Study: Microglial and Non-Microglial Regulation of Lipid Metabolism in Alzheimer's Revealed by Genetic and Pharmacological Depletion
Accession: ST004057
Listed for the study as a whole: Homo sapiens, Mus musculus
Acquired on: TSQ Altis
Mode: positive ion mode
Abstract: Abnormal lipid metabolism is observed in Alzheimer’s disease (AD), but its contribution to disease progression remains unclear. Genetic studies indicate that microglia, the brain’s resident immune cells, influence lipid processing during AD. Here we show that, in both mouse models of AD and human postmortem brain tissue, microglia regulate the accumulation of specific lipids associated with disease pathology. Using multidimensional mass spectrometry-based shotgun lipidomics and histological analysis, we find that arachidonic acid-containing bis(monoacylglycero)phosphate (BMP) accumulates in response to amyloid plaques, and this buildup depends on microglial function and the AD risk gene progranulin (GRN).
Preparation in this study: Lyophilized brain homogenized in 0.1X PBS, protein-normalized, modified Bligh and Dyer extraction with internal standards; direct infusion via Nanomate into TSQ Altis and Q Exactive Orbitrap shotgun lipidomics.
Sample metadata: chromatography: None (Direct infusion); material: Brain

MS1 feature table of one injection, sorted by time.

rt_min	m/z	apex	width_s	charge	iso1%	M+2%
0.69	643.3	3.8e5	19	-	-	-
0.69	640.5	3.7e5	4	-	-	-
0.69	654.9	3.5e5	5	-	-	-
0.69	926.9	3.4e5	8	-	-	-
0.69	651.0	6.9e5	6	-	-	-
0.69	665.3	5.3e5	11	-	-	-
0.69	604.6	4.0e5	23	-	-	-
0.69	628.6	3.4e5	6	-	-	-
0.69	707.1	3.3e5	9	-	-	-
0.69	684.9	3.3e5	12	-	-	-
0.70	528.3	8.4e5	3	-	-	-
0.70	527.5	4.4e5	6	-	-	-
0.70	555.9	4.4e5	12	-	-	-
0.70	634.5	3.9e5	19	-	-	-
0.70	727.5	3.8e5	12	-	-	-
0.70	729.1	3.7e5	25	-	-	-
0.70	822.2	3.5e5	5	-	-	-
0.70	913.1	3.5e5	12	-	-	-
0.70	586.7	3.4e5	3	-	-	-
0.71	550.8	7.8e5	4	-	-	-
0.71	525.6	7.0e5	4	-	-	-
0.71	869.6	6.8e5	3	-	-	-
0.71	561.3	5.6e5	14	-	-	-
0.71	632.9	5.1e5	7	-	-	-
0.71	521.9	4.4e5	8	-	-	-
0.71	580.5	4.1e5	5	-	-	-
0.71	601.1	3.9e5	9	-	-	-
0.71	831.0	3.6e5	14	-	-	-
0.71	686.0	3.4e5	4	-	-	-
0.72	532.4	5.4e5	24	-	-	-
0.72	641.7	3.3e5	9	-	-	-
0.73	839.2	4.6e5	5	-	-	-
0.73	521.1	4.2e5	15	-	-	-
0.73	966.0	3.4e5	6	-	-	-
0.73	520.1	3.4e5	23	-	-	-
0.74	721.5	5.3e5	13	-	-	-
0.74	830.1	4.9e5	4	-	-	-
0.74	726.6	4.8e5	12	-	-	-
0.74	731.0	3.4e5	9	-	-	-
0.74	847.5	7.2e5	22	-	-	-
0.74	852.1	4.3e5	11	-	-	-
0.74	748.2	4.2e5	10	-	-	-
0.74	934.5	3.6e5	317	-	-	-
0.74	885.0	3.3e5	10	-	-	-
0.75	652.4	1.0e6	4	-	-	-
0.75	683.8	4.7e5	7	-	-	-
0.75	535.3	4.5e5	24	-	-	-
0.75	586.3	3.7e5	10	-	-	-
0.75	863.2	3.5e5	4	-	-	-
0.76	512.2	7.5e5	31	-	-	-
0.76	718.8	5.2e5	8	-	-	-
0.76	580.2	4.9e5	17	-	-	-
0.76	581.2	4.8e5	8	-	-	-
0.76	718.0	4.3e5	4	-	-	-
0.76	596.8	3.9e5	6	-	-	-
0.76	671.6	3.8e5	9	-	-	-
0.76	942.3	3.8e5	264	-	-	-
0.76	579.4	3.5e5	4	-	-	-
0.76	838.8	3.4e5	4	-	-	-
0.76	865.8	3.3e5	4	-	-	-
0.77	591.0	5.4e5	4	-	-	-
0.77	561.7	4.6e5	6	-	-	-
0.77	713.5	4.0e5	18	-	-	-
0.77	898.5	3.8e5	16	-	-	-
0.77	571.9	3.7e5	11	-	-	-
0.77	833.0	3.6e5	6	-	-	-
0.77	731.7	3.5e5	8	-	-	-
0.77	690.8	3.5e5	12	-	-	-
0.77	591.7	3.5e5	5	-	-	-
0.78	583.6	1.4e6	3	-	-	-
0.78	582.7	8.2e5	4	-	-	-
0.78	595.0	6.0e5	8	-	-	-
0.78	585.3	5.6e5	28	-	-	-
0.78	571.3	4.7e5	24	-	-	-
0.79	803.5	8.5e5	282	-	-	-
0.79	558.7	7.9e5	7	-	-	-
0.79	569.4	7.4e5	16	-	-	-
0.79	559.8	6.3e5	4	-	-	-
0.79	560.8	5.0e5	7	-	-	-
0.79	867.5	3.9e5	290	-	-	-
0.79	686.8	3.8e5	6	-	-	-
0.79	689.7	3.3e5	21	-	-	-
0.79	554.8	8.8e5	5	-	-	-
0.79	556.2	7.0e5	4	-	-	-
0.79	924.5	6.4e5	3	1	38	-
0.79	555.4	6.0e5	7	-	-	-
0.79	645.1	4.2e5	8	1	57	-
0.79	926.5	4.1e5	12	-	-	-
0.79	821.1	4.0e5	3	-	-	-
0.79	558.1	4.0e5	4	-	-	-
0.79	564.2	4.0e5	17	-	-	-
0.79	927.7	3.9e5	33	-	-	-
0.79	642.0	3.9e5	12	-	-	-
0.79	597.6	3.7e5	5	-	-	-
0.79	968.5	3.4e5	260	-	-	-
0.80	844.5	1.1e6	2	-	-	-
0.80	667.3	5.3e5	265	-	-	-
0.80	828.1	4.2e5	4	-	-	-
0.80	872.3	3.7e5	13	-	-	-
0.80	665.5	3.5e5	14	-	-	-
